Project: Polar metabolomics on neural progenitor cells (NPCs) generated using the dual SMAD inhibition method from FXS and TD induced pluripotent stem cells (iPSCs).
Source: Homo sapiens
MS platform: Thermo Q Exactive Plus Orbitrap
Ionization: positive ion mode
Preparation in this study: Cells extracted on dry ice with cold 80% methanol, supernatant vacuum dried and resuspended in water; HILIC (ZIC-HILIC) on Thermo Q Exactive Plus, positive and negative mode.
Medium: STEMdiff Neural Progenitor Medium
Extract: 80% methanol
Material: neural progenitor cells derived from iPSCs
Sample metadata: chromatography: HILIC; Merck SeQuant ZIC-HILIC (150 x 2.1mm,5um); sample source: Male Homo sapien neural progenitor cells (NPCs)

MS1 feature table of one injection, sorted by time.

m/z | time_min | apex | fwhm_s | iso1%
769.510 | 1.82 | 1.1e5 | 6 | 80
212.106 | 1.82 | 6.7e4 | 23 | -
906.605 | 1.84 | 6.3e5 | 7 | 52
840.574 | 1.84 | 5.3e5 | 9 | 46
902.574 | 1.84 | 4.7e5 | 7 | 48
838.559 | 1.84 | 3.9e5 | 9 | 47
887.563 | 1.84 | 3.8e5 | 7 | 56
601.519 | 1.84 | 3.1e5 | 9 | -
842.589 | 1.84 | 2.9e5 | 7 | 49
810.527 | 1.84 | 2.4e5 | 9 | -
313.274 | 1.84 | 2.0e5 | 9 | -
575.503 | 1.84 | 2.0e5 | 9 | -
532.355 | 1.84 | 1.6e5 | 9 | -
749.531 | 1.84 | 1.4e5 | 7 | -
880.589 | 1.84 | 1.3e5 | 7 | -
762.528 | 1.87 | 5.7e5 | 9 | 40
603.535 | 1.87 | 5.1e5 | 7 | 39
431.388 | 1.87 | 4.1e5 | 9 | -
504.324 | 1.87 | 3.8e5 | 10 | 33
538.520 | 1.87 | 3.6e5 | 9 | -
889.578 | 1.87 | 2.4e5 | 6 | 55
786.527 | 1.87 | 2.3e5 | 11 | 58
674.474 | 1.87 | 1.8e5 | 9 | 96
885.548 | 1.87 | 1.7e5 | 6 | -
219.174 | 1.87 | 1.6e5 | 7 | -
698.499 | 1.87 | 1.3e5 | 6 | -
659.798 | 1.87 | 1.3e5 | 7 | 119
754.835 | 1.87 | 1.1e5 | 9 | -
654.332 | 1.89 | 4.6e5 | 9 | 33
165.091 | 1.89 | 4.0e5 | 9 | -
740.522 | 1.89 | 3.7e5 | 11 | 48
680.480 | 1.89 | 3.3e5 | 9 | 44
936.653 | 1.89 | 2.9e5 | 10 | 134
778.574 | 1.89 | 2.9e5 | 11 | 48
689.149 | 1.89 | 2.8e5 | 13 | 138
870.615 | 1.89 | 2.8e5 | 11 | 114
429.373 | 1.89 | 2.8e5 | 11 | -
794.568 | 1.89 | 2.8e5 | 13 | -
473.399 | 1.89 | 2.7e5 | 10 | -
81.505 | 1.89 | 2.7e5 | 11 | -
430.380 | 1.89 | 2.6e5 | 11 | -
703.824 | 1.89 | 2.5e5 | 7 | 97
520.509 | 1.89 | 2.4e5 | 6 | -
637.305 | 1.89 | 2.4e5 | 9 | -
958.667 | 1.89 | 2.4e5 | 11 | 163
980.679 | 1.89 | 2.3e5 | 9 | 105
84.507 | 1.89 | 2.3e5 | 14 | -
84.396 | 1.89 | 2.1e5 | 9 | -
796.583 | 1.89 | 1.8e5 | 11 | -
804.576 | 1.89 | 1.4e5 | 6 | 114
761.516 | 1.89 | 1.3e5 | 7 | -
193.109 | 1.89 | 1.2e5 | 106 | -
682.363 | 1.89 | 1.1e5 | 7 | -
645.457 | 1.89 | 9.7e4 | 7 | -
914.640 | 1.92 | 4.1e5 | 9 | 78
726.542 | 1.92 | 3.5e5 | 14 | -
892.627 | 1.92 | 3.2e5 | 10 | 103
87.511 | 1.92 | 3.1e5 | 10 | -
87.175 | 1.92 | 3.0e5 | 6 | -
826.588 | 1.92 | 2.6e5 | 10 | 72
369.351 | 1.92 | 2.5e5 | 13 | -
718.834 | 1.92 | 2.2e5 | 10 | 83
211.180 | 1.92 | 1.8e5 | 44 | -
371.101 | 1.92 | 1.3e5 | 7 | -
703.546 | 1.92 | 1.3e5 | 10 | -
747.851 | 1.92 | 1.1e5 | 6 | -
411.362 | 1.92 | 1.0e5 | 6 | -
718.537 | 1.94 | 5.7e5 | 26 | 42
836.616 | 1.94 | 5.0e5 | 20 | 48
848.601 | 1.94 | 3.5e5 | 9 | 62
466.176 | 1.94 | 2.9e5 | 9 | -
748.185 | 1.94 | 2.8e5 | 7 | 86
449.149 | 1.94 | 1.9e5 | 7 | -
733.175 | 1.94 | 1.9e5 | 13 | 143
226.180 | 1.94 | 1.5e5 | 11 | -
87.287 | 1.94 | 1.4e5 | 10 | -
86.952 | 1.94 | 1.3e5 | 7 | -
90.066 | 1.94 | 1.1e5 | 9 | -
340.248 | 1.96 | 5.8e5 | 10 | -
84.397 | 1.96 | 4.0e5 | 14 | -
838.630 | 1.96 | 3.9e5 | 28 | -
330.227 | 1.96 | 3.1e5 | 9 | -
760.513 | 1.96 | 3.1e5 | 17 | -
834.600 | 1.96 | 2.6e5 | 14 | 43
84.284 | 1.96 | 2.3e5 | 14 | -
87.398 | 1.96 | 2.2e5 | 16 | -
806.571 | 1.96 | 2.1e5 | 13 | 54
772.582 | 1.96 | 1.9e5 | 14 | -
700.528 | 1.96 | 1.9e5 | 13 | -
309.206 | 1.96 | 1.8e5 | 6 | -
795.572 | 1.96 | 1.3e5 | 10 | -
78.280 | 1.96 | 1.3e5 | 7 | -
244.191 | 1.96 | 1.0e5 | 7 | -
81.506 | 1.99 | 6.2e5 | 14 | -
744.590 | 1.99 | 5.9e5 | 16 | 40
341.316 | 1.99 | 4.8e5 | 14 | 25
277.180 | 1.99 | 4.8e5 | 11 | -
780.552 | 1.99 | 4.6e5 | 13 | 49
754.536 | 1.99 | 4.4e5 | 16 | 49
776.581 | 1.99 | 4.0e5 | 14 | 39
81.393 | 1.99 | 3.8e5 | 14 | -
78.504 | 1.99 | 3.6e5 | 9 | -
760.656 | 1.99 | 3.4e5 | 16 | 49
449.348 | 1.99 | 2.8e5 | 13 | -
359.164 | 1.99 | 2.5e5 | 7 | -
760.642 | 1.99 | 2.4e5 | 13 | -
400.305 | 1.99 | 2.0e5 | 9 | -
352.321 | 1.99 | 2.0e5 | 11 | -
81.170 | 1.99 | 1.8e5 | 11 | -
356.279 | 1.99 | 1.8e5 | 7 | -
727.546 | 1.99 | 1.7e5 | 16 | -
78.615 | 1.99 | 1.6e5 | 10 | -
488.358 | 1.99 | 1.5e5 | 6 | -
716.557 | 1.99 | 1.3e5 | 9 | -
113.060 | 1.99 | 1.2e5 | 6 | -
796.620 | 1.99 | 1.1e5 | 9 | -
281.138 | 2.01 | 5.5e5 | 10 | -
135.081 | 2.01 | 4.7e5 | 10 | -
246.152 | 2.01 | 4.4e5 | 9 | -
283.190 | 2.01 | 3.7e5 | 10 | -
267.123 | 2.01 | 3.3e5 | 9 | -
320.131 | 2.01 | 3.0e5 | 9 | -
309.170 | 2.01 | 2.9e5 | 10 | -
728.522 | 2.01 | 2.7e5 | 17 | 49
237.112 | 2.01 | 2.6e5 | 10 | -
441.208 | 2.01 | 2.5e5 | 9 | -
421.317 | 2.01 | 2.4e5 | 9 | -
458.234 | 2.01 | 2.3e5 | 10 | -
275.164 | 2.01 | 2.2e5 | 7 | -
444.332 | 2.01 | 1.7e5 | 10 | -
84.510 | 2.01 | 1.2e5 | 9 | -
336.326 | 2.01 | 1.2e5 | 7 | -
249.185 | 2.01 | 1.2e5 | 7 | -
105.070 | 2.03 | 5.5e5 | 10 | -
458.311 | 2.03 | 5.2e5 | 9 | -
718.574 | 2.03 | 5.2e5 | 23 | 52
84.619 | 2.03 | 2.6e5 | 17 | -
243.183 | 2.03 | 2.5e5 | 8 | -
344.207 | 2.03 | 2.4e5 | 10 | -
118.065 | 2.03 | 2.3e5 | 13 | -
84.732 | 2.03 | 2.2e5 | 14 | -
338.142 | 2.03 | 2.1e5 | 7 | -
255.122 | 2.03 | 2.0e5 | 6 | -
281.175 | 2.03 | 2.0e5 | 10 | -
536.212 | 2.03 | 1.9e5 | 7 | -
107.086 | 2.03 | 1.8e5 | 7 | -
383.243 | 2.03 | 1.8e5 | 7 | -
190.144 | 2.03 | 1.3e5 | 10 | -
98.985 | 2.03 | 1.2e5 | 10 | -
295.227 | 2.03 | 1.0e5 | 7 | -
446.275 | 2.06 | 3.8e5 | 9 | -
87.511 | 2.06 | 3.6e5 | 14 | -
411.237 | 2.06 | 3.3e5 | 9 | -
265.180 | 2.06 | 3.2e5 | 9 | -
430.280 | 2.06 | 2.6e5 | 10 | -
748.612 | 2.06 | 2.3e5 | 10 | -
299.185 | 2.06 | 1.2e5 | 6 | -
288.253 | 2.08 | 5.1e5 | 8 | -
163.075 | 2.08 | 3.8e5 | 10 | -
255.159 | 2.08 | 3.4e5 | 8 | -
81.618 | 2.08 | 3.2e5 | 16 | -
839.635 | 2.08 | 2.7e5 | 21 | -
619.377 | 2.08 | 2.3e5 | 7 | -
195.138 | 2.08 | 2.1e5 | 7 | -
123.081 | 2.08 | 1.9e5 | 10 | -
774.599 | 2.08 | 1.6e5 | 10 | -
383.331 | 2.08 | 1.3e5 | 9 | -
272.186 | 2.10 | 5.1e5 | 7 | -
269.138 | 2.10 | 4.6e5 | 7 | -
328.233 | 2.10 | 4.1e5 | 6 | -
675.544 | 2.10 | 2.6e5 | 10 | -
239.128 | 2.10 | 2.2e5 | 9 | -
268.212 | 2.13 | 6.6e5 | 10 | -
82.049 | 2.13 | 5.9e5 | 13 | -
77.212 | 2.13 | 4.5e5 | 16 | -
720.589 | 2.13 | 4.2e5 | 24 | -
79.658 | 2.13 | 4.0e5 | 16 | -
412.746 | 2.15 | 5.0e5 | 14 | -
551.670 | 2.15 | 4.9e5 | 17 | -
597.364 | 2.15 | 4.7e5 | 11 | -
785.492 | 2.15 | 4.3e5 | 10 | -
434.759 | 2.15 | 4.3e5 | 10 | -
916.568 | 2.15 | 3.5e5 | 7 | -
177.112 | 2.15 | 2.4e5 | 7 | -
522.355 | 2.18 | 6.1e5 | 10 | -
731.606 | 2.18 | 5.4e5 | 30 | 53
526.333 | 2.18 | 4.8e5 | 16 | -
463.283 | 2.18 | 4.7e5 | 16 | -
82.161 | 2.18 | 4.1e5 | 14 | -
390.733 | 2.18 | 4.0e5 | 11 | -
555.352 | 2.18 | 3.8e5 | 8 | -
829.518 | 2.18 | 3.7e5 | 8 | -
728.558 | 2.18 | 3.5e5 | 31 | -
533.340 | 2.18 | 3.4e5 | 13 | -
958.576 | 2.18 | 3.4e5 | 7 | -
149.060 | 2.18 | 3.3e5 | 13 | -
91.833 | 2.18 | 3.0e5 | 8 | -
330.336 | 2.18 | 2.3e5 | 13 | -
86.941 | 2.20 | 6.6e5 | 14 | -
86.997 | 2.20 | 5.6e5 | 7 | -
